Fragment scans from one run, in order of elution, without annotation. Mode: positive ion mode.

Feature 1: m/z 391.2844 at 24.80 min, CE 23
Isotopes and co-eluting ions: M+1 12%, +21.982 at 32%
strong (>30%): 51.022 60.608 61.319 68.830 83.819 91.218 94.912 95.317 98.519 102.176 110.323

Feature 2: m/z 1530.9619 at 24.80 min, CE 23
strong (>30%): 185.639 205.619 209.102 211.551 252.101 336.727 572.993 680.557 711.529 1457.890

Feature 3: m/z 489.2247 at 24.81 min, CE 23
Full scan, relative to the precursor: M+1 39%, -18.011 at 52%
strong (>30%): 489.225
medium (5-30%): 66.972 79.937 88.978 97.957 101.868 151.981 151.989 184.060 209.773 228.970 242.290 397.132

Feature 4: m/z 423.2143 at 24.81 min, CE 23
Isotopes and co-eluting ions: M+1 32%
strong (>30%): 423.214
medium (5-30%): 82.927 113.905 228.963
weak (<5%): 69.888 90.969

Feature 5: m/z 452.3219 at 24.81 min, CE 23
strong (>30%): 56.965 62.964 70.902 84.120 285.316 301.277

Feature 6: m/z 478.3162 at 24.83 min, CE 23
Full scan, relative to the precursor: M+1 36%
strong (>30%): 61.040 68.093 75.905 90.037 103.929 201.012 228.961 228.973 288.149 297.799 393.054 393.087

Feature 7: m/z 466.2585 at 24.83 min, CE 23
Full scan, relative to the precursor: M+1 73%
strong (>30%): 55.923 68.021 76.057 170.942 228.966 254.233 433.295

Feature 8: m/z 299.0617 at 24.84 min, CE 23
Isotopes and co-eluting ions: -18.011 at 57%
strong (>30%): 59.323 90.309 107.525 108.127 139.349 143.656 228.965

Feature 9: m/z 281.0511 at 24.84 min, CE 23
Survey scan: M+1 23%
strong (>30%): 202.078 281.052
medium (5-30%): 65.931 81.987 149.090 228.966 257.134

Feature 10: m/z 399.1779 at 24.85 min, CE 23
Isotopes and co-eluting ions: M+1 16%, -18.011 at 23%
strong (>30%): 399.177
medium (5-30%): 202.078
weak (<5%): 50.028 85.026 103.047 199.835

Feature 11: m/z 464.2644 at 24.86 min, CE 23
strong (>30%): 202.078
medium (5-30%): 163.118 173.016 182.903 221.951 228.969 252.956 275.103 340.263 378.779 381.892 413.102

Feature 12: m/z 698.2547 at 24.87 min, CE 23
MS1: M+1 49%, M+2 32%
strong (>30%): 202.078 369.120
medium (5-30%): 212.017 216.022 228.960 228.972 233.032 295.107 399.884 458.654 523.430 543.694

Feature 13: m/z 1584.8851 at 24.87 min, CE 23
strong (>30%): 202.078
medium (5-30%): 153.338 154.611 217.003 226.892 228.967 312.382 405.228 624.626 627.419 851.435 870.798

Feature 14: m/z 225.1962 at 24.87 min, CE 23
strong (>30%): 202.078 225.196
medium (5-30%): 86.928 94.092 193.013

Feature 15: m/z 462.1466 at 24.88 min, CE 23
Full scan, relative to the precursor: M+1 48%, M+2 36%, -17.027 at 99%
strong (>30%): 202.078 228.965
medium (5-30%): 67.013 67.017 79.033 280.724 398.710

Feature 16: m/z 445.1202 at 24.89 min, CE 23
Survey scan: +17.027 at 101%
strong (>30%): 202.078
medium (5-30%): 86.888 90.884 151.884 170.787 180.889 228.970 230.103 301.971 351.381 353.795 368.250 442.435

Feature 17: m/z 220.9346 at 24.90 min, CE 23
strong (>30%): 71.963 90.977
medium (5-30%): 211.898

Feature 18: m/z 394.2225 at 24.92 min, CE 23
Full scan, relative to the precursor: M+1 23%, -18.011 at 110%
strong (>30%): 175.062 185.847 228.966 347.961 351.072

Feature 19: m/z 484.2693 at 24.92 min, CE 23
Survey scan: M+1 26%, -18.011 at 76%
strong (>30%): 228.965 484.276
medium (5-30%): 71.088 79.016 275.078 372.875

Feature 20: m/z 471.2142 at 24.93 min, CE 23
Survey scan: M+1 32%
strong (>30%): 471.214
medium (5-30%): 59.004 64.901 84.072 88.036 146.092 228.966 249.963 251.791 332.280 363.178 432.925

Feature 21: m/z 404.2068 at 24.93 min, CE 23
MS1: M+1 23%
strong (>30%): 51.768 65.734 68.493 78.751 85.077 86.750 176.535 228.961

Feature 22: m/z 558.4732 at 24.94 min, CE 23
strong (>30%): 74.920 115.848 153.967 228.968 339.678 440.444

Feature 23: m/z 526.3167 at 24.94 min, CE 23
strong (>30%): 119.910 228.971 281.047 327.957 349.415 446.153

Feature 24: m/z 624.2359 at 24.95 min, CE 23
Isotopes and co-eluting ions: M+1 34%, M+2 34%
strong (>30%): 114.917 126.920 202.089 225.838 351.932 390.753 472.041 619.748

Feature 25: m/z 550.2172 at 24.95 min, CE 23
strong (>30%): 67.980 77.934 127.126 143.003 228.964 265.078 339.755 410.986 413.257

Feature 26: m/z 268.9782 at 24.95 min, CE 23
strong (>30%): 220.268 221.941 228.968 236.114 268.976

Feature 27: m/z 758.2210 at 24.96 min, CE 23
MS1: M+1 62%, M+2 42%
strong (>30%): 299.062 355.070 359.028 415.037 429.088 503.107
medium (5-30%): 103.937 149.045 154.196 167.056 213.774 221.085 225.043 239.095 281.051 341.017 344.984 758.218

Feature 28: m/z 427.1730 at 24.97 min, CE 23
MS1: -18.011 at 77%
strong (>30%): 427.174
medium (5-30%): 50.648 51.770 52.244 62.248 79.375 95.397 115.396 126.807 137.383 278.400 307.442 403.845

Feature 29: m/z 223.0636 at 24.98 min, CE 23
strong (>30%): 223.063
medium (5-30%): 73.970 98.966 153.058

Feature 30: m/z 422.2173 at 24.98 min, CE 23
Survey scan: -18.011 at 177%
strong (>30%): 52.005 73.000 93.048 107.972 111.952 128.075 169.197 178.136 228.964 283.350

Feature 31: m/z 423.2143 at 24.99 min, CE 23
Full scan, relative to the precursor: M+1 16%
strong (>30%): 423.214
medium (5-30%): 202.089 228.968 270.961

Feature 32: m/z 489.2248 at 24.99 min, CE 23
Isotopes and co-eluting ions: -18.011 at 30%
strong (>30%): 489.225
medium (5-30%): 67.061 87.018 114.995 165.947 228.959 228.972 318.799 359.966
weak (<5%): 81.980 82.954

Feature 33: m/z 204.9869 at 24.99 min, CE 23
strong (>30%): 204.987
medium (5-30%): 88.978

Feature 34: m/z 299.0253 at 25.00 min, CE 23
strong (>30%): 225.128 237.855 283.263

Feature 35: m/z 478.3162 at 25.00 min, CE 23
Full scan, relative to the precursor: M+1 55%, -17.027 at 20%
strong (>30%): 90.018 99.038 220.131 228.961 263.763 273.084 363.278 377.306 395.819

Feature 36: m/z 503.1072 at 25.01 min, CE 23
strong (>30%): 228.964 281.053 299.062 373.739 415.036 500.883
medium (5-30%): 55.906 306.730

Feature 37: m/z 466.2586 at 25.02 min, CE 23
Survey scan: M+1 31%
strong (>30%): 228.961 228.976
medium (5-30%): 55.832 60.374 70.746 74.774 91.815 128.623 129.242 132.888 251.470 259.482

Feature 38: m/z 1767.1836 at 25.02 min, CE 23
strong (>30%): 202.089 228.960 228.972 243.180 243.678 478.903 498.395 602.957 924.334

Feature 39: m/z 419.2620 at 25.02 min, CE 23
strong (>30%): 88.978 91.103 94.007 94.901 107.147 168.852 169.154

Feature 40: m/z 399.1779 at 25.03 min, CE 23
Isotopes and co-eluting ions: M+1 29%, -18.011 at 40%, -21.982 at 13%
strong (>30%): 399.178
medium (5-30%): 228.973
weak (<5%): 135.974 146.925 228.958 314.878 316.306 381.386

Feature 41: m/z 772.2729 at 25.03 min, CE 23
strong (>30%): 89.028 105.095 107.967 132.844 179.960 202.089 220.197 228.966 239.094

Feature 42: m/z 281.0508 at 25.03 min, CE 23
strong (>30%): 63.563 85.209 222.280 281.052
medium (5-30%): 69.591 101.869 209.713

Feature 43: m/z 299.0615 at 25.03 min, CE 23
strong (>30%): 54.379 55.667 60.007 62.871 73.419 104.187 116.353 127.666 183.318 225.127

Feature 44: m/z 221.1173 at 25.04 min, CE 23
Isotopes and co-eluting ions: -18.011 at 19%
strong (>30%): 221.117
medium (5-30%): 88.978 90.977 202.089
weak (<5%): 50.913 100.883 193.123 209.842

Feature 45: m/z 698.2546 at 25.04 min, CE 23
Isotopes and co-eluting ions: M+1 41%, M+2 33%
strong (>30%): 108.867 112.982 114.878 202.089 228.960 228.972 330.678 579.895 586.731

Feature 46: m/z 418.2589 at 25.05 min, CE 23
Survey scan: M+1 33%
strong (>30%): 56.061 82.921 146.002 168.179 202.089 219.038 324.370

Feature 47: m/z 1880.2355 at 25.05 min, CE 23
strong (>30%): 228.422 239.989 373.029 391.175 391.907 466.687 579.845 589.961 645.409 698.398 737.412 846.190 1152.822 1206.569 1622.338

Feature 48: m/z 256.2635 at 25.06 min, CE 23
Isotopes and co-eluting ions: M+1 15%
strong (>30%): 256.263
weak (<5%): 228.961

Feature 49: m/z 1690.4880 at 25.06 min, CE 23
strong (>30%): 161.495 202.089 290.063 388.864 689.807 925.166 935.023 1312.796 1340.354 1540.226 1688.035

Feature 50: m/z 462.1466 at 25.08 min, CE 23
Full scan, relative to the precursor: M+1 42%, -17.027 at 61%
strong (>30%): 81.868 90.101 220.007 228.971 250.964 291.709 406.255 451.266

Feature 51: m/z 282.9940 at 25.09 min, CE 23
strong (>30%): 62.926 83.975 171.827 282.993

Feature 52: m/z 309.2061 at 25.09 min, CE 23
strong (>30%): 56.894 94.933 97.092 107.024 202.089 228.965

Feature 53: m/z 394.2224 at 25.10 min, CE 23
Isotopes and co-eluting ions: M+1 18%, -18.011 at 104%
strong (>30%): 53.400 67.255 77.811 89.638 144.850 158.607 228.967

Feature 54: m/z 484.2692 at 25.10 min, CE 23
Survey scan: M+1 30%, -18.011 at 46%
strong (>30%): 67.888 94.942 103.922 438.858 484.274

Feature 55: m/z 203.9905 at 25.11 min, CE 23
strong (>30%): 202.078 203.991
medium (5-30%): 53.934 83.060 106.057 127.901

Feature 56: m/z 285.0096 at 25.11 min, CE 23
strong (>30%): 202.078
medium (5-30%): 228.971

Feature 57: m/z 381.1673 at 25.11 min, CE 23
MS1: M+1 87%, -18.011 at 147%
strong (>30%): 202.078 381.167
medium (5-30%): 112.887 176.023 228.963 348.907

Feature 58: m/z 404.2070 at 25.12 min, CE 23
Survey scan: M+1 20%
strong (>30%): 202.078
medium (5-30%): 106.009 180.944 228.962 228.975

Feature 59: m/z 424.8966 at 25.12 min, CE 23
strong (>30%): 202.078 228.968
medium (5-30%): 58.044 80.886 87.967 91.094 150.931 209.023 228.955 415.219

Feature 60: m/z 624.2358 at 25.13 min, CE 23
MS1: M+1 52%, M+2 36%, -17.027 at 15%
strong (>30%): 202.078
medium (5-30%): 85.109 88.978 90.084 214.804 499.161 547.618

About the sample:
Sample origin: Homo sapiens
Instrument: Thermo Orbitrap Exploris 240
Material: cultured fibroblast cells
Treatment: mock infection
Time: 72 hours post infection
Strain: HFF-hTERT fibroblasts
Sample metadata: chromatography: Reversed phase; Phenomenex Kinetex C18 (100 x 2.1mm,2.6um)
Project: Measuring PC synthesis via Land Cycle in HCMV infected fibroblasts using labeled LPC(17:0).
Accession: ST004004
